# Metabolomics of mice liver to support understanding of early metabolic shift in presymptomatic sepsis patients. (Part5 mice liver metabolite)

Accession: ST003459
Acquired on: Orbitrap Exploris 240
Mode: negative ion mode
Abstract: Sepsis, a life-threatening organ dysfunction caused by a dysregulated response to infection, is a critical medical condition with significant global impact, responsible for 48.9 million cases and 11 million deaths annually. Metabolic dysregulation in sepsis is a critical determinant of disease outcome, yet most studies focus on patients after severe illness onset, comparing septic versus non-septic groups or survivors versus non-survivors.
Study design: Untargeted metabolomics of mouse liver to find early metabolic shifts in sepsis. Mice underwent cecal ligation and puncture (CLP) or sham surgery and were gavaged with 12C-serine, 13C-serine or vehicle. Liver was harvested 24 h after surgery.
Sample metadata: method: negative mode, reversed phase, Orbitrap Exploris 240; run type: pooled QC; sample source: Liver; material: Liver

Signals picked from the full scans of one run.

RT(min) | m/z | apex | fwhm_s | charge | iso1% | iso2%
5.45 | 91.912 | 5.7e4 | 9 | - | - | -
5.45 | 316.801 | 4.5e4 | 10 | - | - | -
5.45 | 451.082 | 4.4e4 | 3 | - | - | -
5.45 | 476.776 | 4.0e4 | 9 | - | - | -
5.46 | 207.837 | 3.0e5 | 8 | - | - | -
5.46 | 255.822 | 1.0e5 | 25 | - | - | -
5.46 | 231.871 | 9.9e4 | 25 | - | - | -
5.46 | 248.887 | 9.1e4 | 10 | - | - | -
5.46 | 238.875 | 8.1e4 | 9 | - | - | -
5.46 | 133.906 | 6.1e4 | 3 | - | - | -
5.46 | 207.919 | 6.0e4 | 10 | - | - | -
5.46 | 243.890 | 4.7e4 | 24 | - | - | -
5.46 | 240.872 | 4.6e4 | 9 | - | - | -
5.46 | 521.774 | 4.2e4 | 9 | - | - | -
5.46 | 223.840 | 4.1e4 | 9 | - | - | -
5.48 | 180.900 | 2.9e5 | 10 | - | - | -
5.48 | 229.874 | 2.8e5 | 10 | - | - | -
5.48 | 211.918 | 2.1e5 | 10 | - | - | -
5.48 | 163.847 | 1.2e5 | 8 | - | - | -
5.48 | 195.811 | 8.3e4 | 11 | - | - | -
5.48 | 129.867 | 8.1e4 | 9 | - | - | -
5.48 | 187.873 | 7.9e4 | 8 | - | - | -
5.48 | 123.878 | 5.0e4 | 8 | - | - | -
5.48 | 656.715 | 4.4e4 | 8 | - | - | -
5.48 | 234.924 | 4.1e4 | 8 | - | - | -
5.48 | 224.895 | 4.1e4 | 8 | - | - | -
5.48 | 203.886 | 4.0e4 | 8 | - | - | -
5.50 | 431.037 | 1.0e5 | 4 | - | - | -
5.50 | 334.961 | 8.8e4 | 3 | - | - | -
5.50 | 375.003 | 7.7e4 | 3 | - | - | -
5.51 | 272.125 | 2.6e5 | 3 | - | - | -
5.51 | 363.050 | 2.4e5 | 4 | 1 | 14 | -
5.51 | 296.987 | 1.9e5 | 4 | - | - | -
5.51 | 217.119 | 1.9e5 | 3 | - | - | -
5.51 | 385.032 | 1.5e5 | 4 | - | - | -
5.51 | 286.177 | 1.2e5 | 3 | - | - | -
5.51 | 188.941 | 1.2e5 | 8 | - | - | -
5.51 | 309.013 | 1.2e5 | 4 | - | - | -
5.51 | 315.049 | 1.1e5 | 4 | - | - | -
5.51 | 390.150 | 1.0e5 | 3 | - | - | -
5.51 | 255.045 | 1.0e5 | 3 | - | - | -
5.51 | 548.133 | 9.3e4 | 3 | - | - | -
5.51 | 229.937 | 8.2e4 | 8 | - | - | -
5.51 | 360.177 | 6.8e4 | 3 | - | - | -
5.51 | 185.947 | 6.3e4 | 9 | - | - | -
5.51 | 352.100 | 6.2e4 | 3 | - | - | -
5.51 | 473.988 | 5.9e4 | 3 | - | - | -
5.51 | 189.940 | 5.7e4 | 5 | - | - | -
5.51 | 199.007 | 5.0e4 | 7 | - | - | -
5.52 | 489.167 | 2.9e5 | 3 | - | - | -
5.52 | 442.173 | 2.7e5 | 3 | 1 | 23 | -
5.52 | 662.158 | 2.6e5 | 3 | 1 | 34 | 23
5.52 | 616.291 | 2.6e5 | 3 | - | - | -
5.52 | 513.129 | 2.6e5 | 2 | - | - | -
5.52 | 512.156 | 2.5e5 | 3 | - | - | -
5.52 | 513.162 | 2.1e5 | 3 | - | - | -
5.52 | 279.057 | 2.1e5 | 3 | - | - | -
5.52 | 326.060 | 1.9e5 | 3 | - | - | -
5.52 | 685.285 | 1.8e5 | 3 | - | - | -
5.52 | 359.055 | 1.8e5 | 3 | - | - | -
5.52 | 85.030 | 1.8e5 | 3 | - | - | -
5.52 | 488.178 | 1.7e5 | 3 | - | - | -
5.52 | 321.001 | 1.6e5 | 3 | - | - | -
5.52 | 232.931 | 1.6e5 | 8 | - | - | -
5.52 | 263.026 | 1.5e5 | 3 | - | - | -
5.52 | 376.011 | 1.5e5 | 3 | - | - | -
5.52 | 436.136 | 1.5e5 | 3 | - | - | -
5.52 | 331.030 | 1.5e5 | 3 | - | - | -
5.52 | 304.079 | 1.5e5 | 3 | - | - | -
5.52 | 386.040 | 1.4e5 | 3 | - | - | -
5.52 | 463.983 | 1.3e5 | 4 | - | - | -
5.52 | 447.176 | 1.3e5 | 3 | - | - | -
5.52 | 171.116 | 1.3e5 | 2 | - | - | -
5.52 | 480.145 | 1.1e5 | 3 | - | - | -
5.52 | 394.162 | 9.8e4 | 3 | - | - | -
5.52 | 335.043 | 9.3e4 | 4 | - | - | -
5.52 | 262.018 | 9.2e4 | 3 | - | - | -
5.52 | 154.089 | 9.0e4 | 3 | - | - | -
5.52 | 457.146 | 8.5e4 | 3 | - | - | -
5.52 | 240.110 | 8.4e4 | 3 | - | - | -
5.52 | 316.057 | 8.3e4 | 3 | - | - | -
5.52 | 305.989 | 8.3e4 | 3 | - | - | -
5.52 | 591.107 | 7.9e4 | 3 | - | - | -
5.52 | 429.978 | 7.7e4 | 3 | - | - | -
5.52 | 325.014 | 7.6e4 | 3 | - | - | -
5.52 | 306.028 | 7.6e4 | 3 | - | - | -
5.52 | 309.984 | 7.5e4 | 3 | - | - | -
5.52 | 378.008 | 6.9e4 | 3 | - | - | -
5.52 | 322.998 | 6.5e4 | 3 | - | - | -
5.52 | 157.931 | 5.9e4 | 7 | - | - | -
5.52 | 302.080 | 5.8e4 | 3 | - | - | -
5.52 | 434.980 | 5.4e4 | 3 | - | - | -
5.52 | 301.989 | 5.3e4 | 3 | - | - | -
5.52 | 630.276 | 4.7e4 | 3 | - | - | -
5.52 | 334.035 | 4.6e4 | 3 | - | - | -
5.52 | 272.047 | 4.6e4 | 3 | - | - | -
5.52 | 503.153 | 4.5e4 | 3 | - | - | -
5.52 | 191.020 | 4.3e4 | 8 | - | - | -
5.52 | 392.114 | 4.1e4 | 3 | - | - | -
5.52 | 295.999 | 3.9e4 | 3 | - | - | -
5.52 | 508.010 | 3.9e4 | 3 | - | - | -
5.53 | 357.226 | 2.5e5 | 3 | 1 | 22 | -
5.53 | 386.005 | 1.3e5 | 3 | - | - | -
5.53 | 375.977 | 1.1e5 | 3 | - | - | -
5.53 | 316.038 | 1.1e5 | 3 | - | - | -
5.53 | 536.224 | 9.4e4 | 3 | - | - | -
5.53 | 557.154 | 6.2e4 | 3 | - | - | -
5.53 | 388.173 | 5.6e4 | 3 | - | - | -
5.53 | 346.162 | 4.7e4 | 3 | - | - | -
5.54 | 102.949 | 3.0e5 | 5 | - | - | -
5.54 | 320.173 | 1.6e5 | 3 | - | - | -
5.54 | 274.141 | 8.1e4 | 4 | - | - | -
5.54 | 365.948 | 4.0e4 | 3 | - | - | -
5.55 | 550.111 | 1.7e5 | 3 | - | - | -
5.55 | 426.089 | 1.4e5 | 2 | - | - | -
5.55 | 392.128 | 1.2e5 | 2 | - | - | -
5.55 | 504.105 | 1.2e5 | 3 | - | - | -
5.55 | 435.112 | 1.0e5 | 2 | - | - | -
5.55 | 669.185 | 5.4e4 | 2 | - | - | -
5.57 | 445.120 | 3.1e5 | 2 | - | - | -
5.57 | 496.055 | 2.9e5 | 3 | - | - | -
5.57 | 345.178 | 2.9e5 | 5 | - | - | -
5.57 | 419.046 | 2.7e5 | 2 | - | - | -
5.57 | 601.197 | 2.3e5 | 3 | - | - | -
5.57 | 426.073 | 2.3e5 | 3 | - | - | -
5.57 | 497.062 | 1.9e5 | 3 | - | - | -
5.57 | 354.999 | 1.5e5 | 3 | - | - | -
5.57 | 351.005 | 1.5e5 | 2 | - | - | -
5.57 | 147.045 | 1.4e5 | 3 | - | - | -
5.57 | 371.266 | 1.4e5 | 3 | - | - | -
5.57 | 322.980 | 1.3e5 | 3 | - | - | -
5.57 | 117.056 | 1.2e5 | 3 | - | - | -
5.57 | 555.192 | 1.2e5 | 3 | - | - | -
5.57 | 441.045 | 1.1e5 | 3 | - | - | -
5.57 | 306.999 | 9.6e4 | 4 | - | - | -
5.57 | 253.968 | 9.4e4 | 3 | - | - | -
5.57 | 326.993 | 9.1e4 | 3 | - | - | -
5.57 | 421.927 | 7.9e4 | 3 | - | - | -
5.57 | 232.059 | 7.8e4 | 3 | - | - | -
5.57 | 280.041 | 7.6e4 | 3 | - | - | -
5.57 | 297.978 | 7.1e4 | 3 | - | - | -
5.57 | 308.007 | 6.9e4 | 3 | - | - | -
5.57 | 301.933 | 6.9e4 | 3 | - | - | -
5.57 | 175.942 | 6.1e4 | 8 | - | - | -
5.57 | 294.030 | 5.6e4 | 3 | - | - | -
5.57 | 282.007 | 4.6e4 | 3 | - | - | -
5.57 | 332.992 | 4.3e4 | 3 | - | - | -
5.57 | 353.020 | 4.0e4 | 3 | - | - | -
5.58 | 408.174 | 2.9e5 | 3 | - | - | -
5.58 | 254.976 | 1.8e5 | 3 | - | - | -
5.58 | 312.951 | 1.6e5 | 3 | - | - | -
5.58 | 318.010 | 1.6e5 | 3 | 1 | 18 | -
5.58 | 367.961 | 1.5e5 | 3 | - | - | -
5.58 | 377.989 | 1.5e5 | 3 | - | - | -
5.58 | 455.933 | 1.2e5 | 4 | - | - | -
5.58 | 302.172 | 9.5e4 | 3 | - | - | -
5.58 | 300.963 | 9.0e4 | 4 | - | - | -
5.58 | 464.044 | 7.7e4 | 3 | - | - | -
5.58 | 297.939 | 7.5e4 | 3 | - | - | -
5.58 | 532.032 | 7.2e4 | 3 | - | - | -
5.58 | 314.948 | 6.3e4 | 3 | - | - | -
5.58 | 316.963 | 5.9e4 | 3 | - | - | -
5.58 | 630.866 | 5.7e4 | 3 | - | - | -
5.58 | 369.958 | 5.6e4 | 3 | - | - | -
5.58 | 256.973 | 5.2e4 | 3 | - | - | -
5.58 | 465.938 | 5.0e4 | 3 | - | - | -
5.59 | 298.966 | 2.7e5 | 4 | - | - | -
5.59 | 392.035 | 2.7e5 | 3 | 1 | 13 | -
5.59 | 382.006 | 2.1e5 | 3 | - | - | -
5.59 | 376.981 | 1.6e5 | 5 | - | - | -
5.59 | 288.937 | 1.4e5 | 4 | - | - | -
5.59 | 290.934 | 8.7e4 | 5 | - | - | -
5.59 | 422.987 | 8.0e4 | 3 | - | - | -
5.59 | 321.972 | 6.7e4 | 4 | - | - | -
5.59 | 324.913 | 5.9e4 | 5 | - | - | -
5.59 | 366.953 | 5.6e4 | 3 | - | - | -
5.59 | 326.911 | 5.6e4 | 3 | - | - | -
5.59 | 158.908 | 5.6e4 | 21 | - | - | -
5.59 | 483.294 | 4.8e4 | 3 | - | - | -
5.59 | 244.130 | 4.6e4 | 3 | - | - | -
5.60 | 371.977 | 1.0e5 | 3 | - | - | -
5.60 | 384.003 | 7.5e4 | 3 | - | - | -
5.60 | 373.974 | 5.7e4 | 3 | - | - | -
5.61 | 129.936 | 1.9e5 | 8 | - | - | -
5.61 | 170.833 | 1.5e5 | 33 | - | - | -
5.61 | 168.836 | 1.0e5 | 33 | - | - | -
5.61 | 133.907 | 6.3e4 | 14 | - | - | -
5.61 | 189.870 | 4.8e4 | 12 | - | - | -
5.62 | 258.146 | 1.4e5 | 3 | - | - | -
5.62 | 172.830 | 9.2e4 | 34 | - | - | -
5.62 | 257.913 | 8.4e4 | 57 | - | - | -
5.62 | 357.089 | 8.1e4 | 3 | - | - | -
5.62 | 418.090 | 5.6e4 | 3 | - | - | -
5.62 | 188.986 | 4.3e4 | 3 | - | - | -
5.62 | 174.829 | 4.0e4 | 33 | - | - | -
5.62 | 210.867 | 4.0e4 | 55 | - | - | -
5.62 | 143.865 | 3.9e4 | 12 | - | - | -
5.62 | 185.884 | 3.9e4 | 12 | - | - | -
5.63 | 172.868 | 1.9e5 | 70 | - | - | -
5.63 | 187.861 | 1.8e5 | 34 | - | - | -
